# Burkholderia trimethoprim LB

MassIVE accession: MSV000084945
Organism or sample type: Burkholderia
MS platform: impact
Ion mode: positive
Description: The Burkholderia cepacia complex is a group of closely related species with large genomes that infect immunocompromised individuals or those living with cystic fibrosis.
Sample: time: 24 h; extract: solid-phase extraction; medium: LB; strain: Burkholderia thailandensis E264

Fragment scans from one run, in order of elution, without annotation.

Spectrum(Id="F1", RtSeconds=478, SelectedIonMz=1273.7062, mz_array=[344.1809, 566.3312, 1263.2208, 1273.7094], intensity_array=[8, 5, 4, 100])

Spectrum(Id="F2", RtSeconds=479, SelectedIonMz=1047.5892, mz_array=[70.0653, 183.1488, 211.1445, 212.1470, 227.1037, 245.1134, 308.1969, 344.1820, 345.1843, 421.2794, 472.2453, 522.3298, 583.3243, 751.4356, 875.4982, 876.0012, 876.5026, 926.4955, 948.4804, 990.5427, 991.0459, 991.5463, 992.0513, 1036.0894, 1036.5952, 1037.1006, 1037.5970, 1038.5762, 1047.5884], intensity_array=[1, 4, 6, 1, 2, 1, 1, 19, 3, 2, 1, 1, 1, 2, 2, 1, 1, 2, 1, 4, 4, 3, 1, 3, 4, 3, 1, 1, 100])

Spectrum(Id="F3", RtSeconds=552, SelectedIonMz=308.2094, mz_array=[83.0848, 253.2144], intensity_array=[95, 100])

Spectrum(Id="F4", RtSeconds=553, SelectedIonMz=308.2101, mz_array=[95.0857, 97.1013, 253.2150, 299.2047, 308.2108], intensity_array=[95, 74, 100, 97, 88])

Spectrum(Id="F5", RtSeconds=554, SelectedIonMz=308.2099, mz_array=[83.0850, 95.0850, 97.1014, 109.1004, 111.1161, 127.1120, 217.1951, 235.2047, 253.2152, 271.2263, 291.1608, 299.2046, 299.7060, 308.2090], intensity_array=[38, 55, 41, 40, 30, 29, 38, 61, 100, 31, 46, 88, 47, 56])

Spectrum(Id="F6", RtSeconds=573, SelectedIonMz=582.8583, mz_array=[376.2594, 395.2329, 395.7346, 396.2365, 396.7373, 404.2392, 404.7406, 405.2422, 582.8596], intensity_array=[6, 100, 49, 11, 4, 43, 19, 5, 56])

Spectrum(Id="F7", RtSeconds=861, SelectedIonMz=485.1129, mz_array=[485.1122], intensity_array=[100])

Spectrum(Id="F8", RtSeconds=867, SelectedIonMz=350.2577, mz_array=[81.0094, 90.0144, 95.0854, 103.0221, 112.0278, 121.0328, 131.0012, 149.0114, 223.0481, 231.1425, 295.1938, 313.2043, 331.2147, 350.2567], intensity_array=[5, 7, 7, 7, 92, 8, 65, 18, 19, 44, 31, 19, 13, 100])

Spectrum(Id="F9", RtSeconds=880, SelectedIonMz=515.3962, mz_array=[85.1009, 95.0857, 112.0278, 131.0012, 223.0489, 231.1433, 240.1485, 295.1942, 296.1969, 313.2042, 313.2729, 331.2160, 350.2574, 350.7592, 351.2603, 387.2418, 515.3954], intensity_array=[5, 4, 25, 13, 20, 40, 4, 19, 4, 12, 3, 4, 100, 42, 10, 17, 34])

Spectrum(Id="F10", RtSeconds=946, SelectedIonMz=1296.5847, mz_array=[659.2870, 660.2926, 661.2938, 977.4355, 977.9370, 978.4412, 978.9469, 1296.5874], intensity_array=[100, 31, 6, 18, 15, 12, 5, 53])

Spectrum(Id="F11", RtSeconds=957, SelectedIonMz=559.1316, mz_array=[559.1309], intensity_array=[100])

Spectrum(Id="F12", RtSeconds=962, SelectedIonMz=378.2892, mz_array=[112.0276, 131.0007, 223.0480, 245.1560, 323.2252, 341.2340, 378.2875], intensity_array=[100, 52, 24, 19, 27, 22, 95])

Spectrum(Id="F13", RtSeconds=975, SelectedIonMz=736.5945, mz_array=[378.2884, 378.7899, 379.2916, 381.2964, 382.2997, 557.4410, 557.9423, 558.4434], intensity_array=[29, 14, 4, 100, 17, 14, 11, 5])

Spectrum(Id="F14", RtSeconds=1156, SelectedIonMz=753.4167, mz_array=[119.0846, 753.4191], intensity_array=[5, 100])

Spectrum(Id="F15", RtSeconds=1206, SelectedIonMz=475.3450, mz_array=[136.9537, 150.9689, 152.9481, 166.9650, 168.9437, 182.9594, 193.0164, 194.0172, 195.0136, 207.0322, 209.0118, 211.0268, 249.0789, 250.0799, 251.0768, 265.0739, 267.0902, 283.0833, 305.1400, 475.3447], intensity_array=[13, 17, 7, 12, 5, 5, 100, 15, 7, 6, 22, 10, 29, 8, 6, 11, 15, 9, 13, 87])

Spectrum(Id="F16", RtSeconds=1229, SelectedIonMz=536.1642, mz_array=[73.0463, 147.0651, 149.0444, 167.0544, 207.0318, 221.0839, 223.0642, 225.0421, 265.0176, 281.0505, 282.0515, 283.0482, 299.0609, 300.0617, 301.0603, 326.9656, 327.9652, 341.0174, 344.9766, 415.0354, 503.1068, 504.1061, 519.1381, 520.1417, 536.1632], intensity_array=[38, 54, 39, 5, 8, 14, 9, 8, 4, 100, 20, 11, 69, 18, 9, 11, 5, 5, 10, 7, 27, 12, 17, 6, 12])
